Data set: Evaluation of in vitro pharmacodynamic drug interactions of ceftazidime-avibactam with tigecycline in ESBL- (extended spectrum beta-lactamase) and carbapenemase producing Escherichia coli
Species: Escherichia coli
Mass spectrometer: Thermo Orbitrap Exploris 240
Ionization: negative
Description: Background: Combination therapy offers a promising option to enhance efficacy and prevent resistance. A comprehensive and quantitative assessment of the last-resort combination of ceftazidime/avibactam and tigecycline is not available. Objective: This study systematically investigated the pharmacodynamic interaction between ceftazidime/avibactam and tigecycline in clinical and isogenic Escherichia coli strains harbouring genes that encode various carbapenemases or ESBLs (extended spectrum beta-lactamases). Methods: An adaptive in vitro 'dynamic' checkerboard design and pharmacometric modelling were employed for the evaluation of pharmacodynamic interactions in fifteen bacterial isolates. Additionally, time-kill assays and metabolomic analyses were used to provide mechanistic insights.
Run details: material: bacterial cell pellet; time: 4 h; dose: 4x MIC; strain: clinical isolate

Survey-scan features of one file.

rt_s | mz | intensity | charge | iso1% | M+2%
313 | 306.155 | 1.3e5 | - | - | -
313 | 137.126 | 8.6e4 | - | - | -
313 | 225.796 | 8.1e4 | - | - | -
313 | 272.969 | 7.9e4 | - | - | -
314 | 136.101 | 8.6e5 | - | - | -
314 | 297.198 | 2.2e5 | - | - | -
314 | 313.172 | 1.2e5 | - | - | -
314 | 228.065 | 1.1e5 | - | - | -
314 | 357.207 | 9.4e4 | - | - | -
314 | 350.190 | 8.8e4 | - | - | -
314 | 139.109 | 8.5e4 | - | - | -
314 | 219.108 | 6.7e5 | 1 | 3 | -
314 | 290.181 | 1.9e5 | - | - | -
314 | 343.166 | 1.8e5 | - | - | -
314 | 221.801 | 1.3e5 | - | - | -
315 | 212.091 | 2.6e5 | 1 | 10 | -
315 | 272.099 | 1.1e5 | - | - | -
315 | 223.799 | 1.6e5 | - | - | -
316 | 138.988 | 1.2e5 | - | - | -
317 | 179.038 | 1.2e5 | - | - | -
317 | 137.127 | 8.6e4 | - | - | -
317 | 164.058 | 8.7e4 | - | - | -
318 | 61.018 | 2.1e6 | - | - | -
318 | 106.041 | 9.3e4 | - | - | -
319 | 168.836 | 7.5e5 | - | - | -
320 | 146.966 | 1.6e6 | - | - | -
320 | 170.833 | 1.4e6 | - | - | -
321 | 73.030 | 6.7e5 | - | - | -
322 | 61.018 | 2.1e6 | - | - | -
322 | 156.991 | 4.3e5 | - | - | -
323 | 73.030 | 6.3e5 | - | - | -
324 | 89.025 | 2.5e5 | - | - | -
324 | 61.018 | 2.1e6 | - | - | -
324 | 170.833 | 1.8e6 | - | - | -
325 | 179.038 | 7.5e4 | - | - | -
325 | 141.017 | 1.6e6 | - | - | -
325 | 176.826 | 1.1e5 | - | - | -
327 | 170.833 | 1.9e6 | - | - | -
327 | 168.836 | 1.2e6 | - | - | -
327 | 217.878 | 7.6e4 | - | - | -
327 | 180.924 | 1.2e5 | - | - | -
328 | 132.868 | 5.2e5 | - | - | -
330 | 141.017 | 1.6e6 | - | - | -
330 | 274.093 | 4.9e5 | - | - | -
330 | 337.089 | 4.1e5 | 1 | 14 | -
330 | 132.868 | 5.4e5 | - | - | -
330 | 222.874 | 1.2e5 | - | - | -
332 | 224.871 | 8.1e4 | 1 | 16 | 42
332 | 227.140 | 6.6e5 | 1 | 12 | -
332 | 176.826 | 1.2e5 | - | - | -
334 | 130.088 | 2.2e6 | - | - | -
335 | 61.018 | 2.0e6 | - | - | -
335 | 210.950 | 1.5e5 | - | - | -
337 | 61.018 | 2.1e6 | - | - | -
337 | 170.833 | 1.8e6 | - | - | -
340 | 61.018 | 2.2e6 | - | - | -
340 | 297.198 | 1.8e5 | - | - | -
340 | 290.181 | 8.8e4 | - | - | -
340 | 279.116 | 3.0e5 | - | - | -
340 | 211.947 | 1.6e5 | - | - | -
340 | 176.826 | 1.4e5 | - | - | -
340 | 313.172 | 1.1e5 | - | - | -
340 | 272.969 | 1.1e5 | - | - | -
340 | 270.972 | 8.3e4 | - | - | -
341 | 219.108 | 6.8e5 | 1 | 2 | -
341 | 235.082 | 2.9e5 | - | - | -
341 | 222.082 | 1.9e5 | - | - | -
341 | 136.108 | 1.6e5 | 1 | 8 | 21
341 | 357.208 | 1.2e5 | - | - | -
342 | 61.018 | 2.2e6 | - | - | -
342 | 209.949 | 1.3e6 | - | - | -
342 | 136.101 | 8.6e5 | - | - | -
342 | 132.868 | 5.9e5 | - | - | -
342 | 73.030 | 5.8e5 | - | - | -
342 | 89.025 | 2.8e5 | - | - | -
342 | 131.091 | 2.7e5 | 1 | 6 | -
342 | 201.848 | 2.5e5 | - | - | -
342 | 295.094 | 1.5e5 | - | - | -
342 | 343.166 | 1.3e5 | - | - | -
342 | 179.038 | 9.6e4 | - | - | -
342 | 197.852 | 1.5e6 | 1 | 7 | 27
342 | 168.836 | 1.4e6 | - | - | -
342 | 195.855 | 1.3e6 | - | - | -
342 | 172.830 | 1.1e6 | 1 | 11 | 37
342 | 65.015 | 1.8e5 | - | - | -
342 | 136.863 | 1.5e5 | - | - | -
343 | 172.832 | 2.4e5 | - | - | -
344 | 244.897 | 9.9e4 | - | - | -
344 | 61.018 | 2.1e6 | - | - | -
344 | 162.940 | 8.0e4 | - | - | -
345 | 61.018 | 2.0e6 | - | - | -
347 | 61.018 | 2.0e6 | - | - | -
348 | 141.017 | 1.6e6 | - | - | -
348 | 156.991 | 5.1e5 | - | - | -
349 | 89.025 | 3.1e5 | - | - | -
349 | 136.863 | 1.5e5 | - | - | -
349 | 61.018 | 2.0e6 | - | - | -
349 | 225.088 | 1.0e5 | 1 | 11 | -
349 | 249.092 | 7.6e4 | - | - | -
350 | 283.029 | 8.2e4 | - | - | -
